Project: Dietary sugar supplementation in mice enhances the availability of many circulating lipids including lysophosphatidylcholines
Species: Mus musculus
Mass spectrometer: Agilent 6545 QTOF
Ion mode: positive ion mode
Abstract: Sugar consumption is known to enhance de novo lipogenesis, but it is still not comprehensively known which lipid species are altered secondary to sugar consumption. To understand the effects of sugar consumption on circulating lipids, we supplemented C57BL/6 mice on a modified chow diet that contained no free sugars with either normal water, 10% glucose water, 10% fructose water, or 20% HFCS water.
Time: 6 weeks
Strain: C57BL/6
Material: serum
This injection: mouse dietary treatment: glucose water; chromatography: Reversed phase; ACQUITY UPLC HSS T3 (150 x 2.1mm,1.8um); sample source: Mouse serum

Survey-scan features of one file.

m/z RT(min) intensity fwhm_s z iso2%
848.5 11.27 4.3e2 16 - -
401.3 11.28 4.3e2 6 - -
748.8 11.29 3.8e2 6 - -
904.7 11.31 2.7e2 3 - -
340.4 11.32 6.9e2 14 - -
224.9 11.32 4.2e2 13 - -
505.4 11.33 1.3e3 7 - -
992.7 11.35 7.6e2 7 1 -
505.9 11.35 7.2e2 7 - -
880.7 11.37 2.6e2 9 - -
858.7 11.38 3.6e2 20 - -
716.4 11.38 3.0e2 19 - -
440.5 11.39 6.4e2 4 - -
704.5 11.39 3.4e2 6 - -
593.9 11.40 3.6e2 4 - -
816.6 11.40 2.9e2 19 - -
336.3 11.42 5.1e2 16 - -
948.7 11.42 8.1e2 8 1 -
703.5 11.43 3.4e2 5 - -
483.4 11.44 9.5e2 6 1 -
483.9 11.44 4.0e2 6 - -
772.6 11.44 3.9e2 3 - -
946.8 11.46 2.6e2 5 - -
440.5 11.47 7.6e2 4 - -
659.5 11.47 4.3e2 10 - -
892.5 11.47 2.9e2 7 - -
660.5 11.49 4.5e2 5 - -
214.9 11.49 4.5e2 8 - -
660.8 11.50 5.8e2 137 - -
760.5 11.51 4.3e2 35 - -
632.8 11.52 3.1e2 4 - -
792.8 11.53 6.5e2 19 - -
456.4 11.53 3.4e2 4 - -
526.4 11.54 1.1e3 6 1 -
748.8 11.55 3.8e2 17 - -
1012.7 11.55 2.9e2 4 - -
904.7 11.56 9.8e2 7 1 -
593.9 11.56 4.4e2 3 - -
540.5 11.56 4.9e2 5 - -
236.9 11.56 3.4e2 3 - -
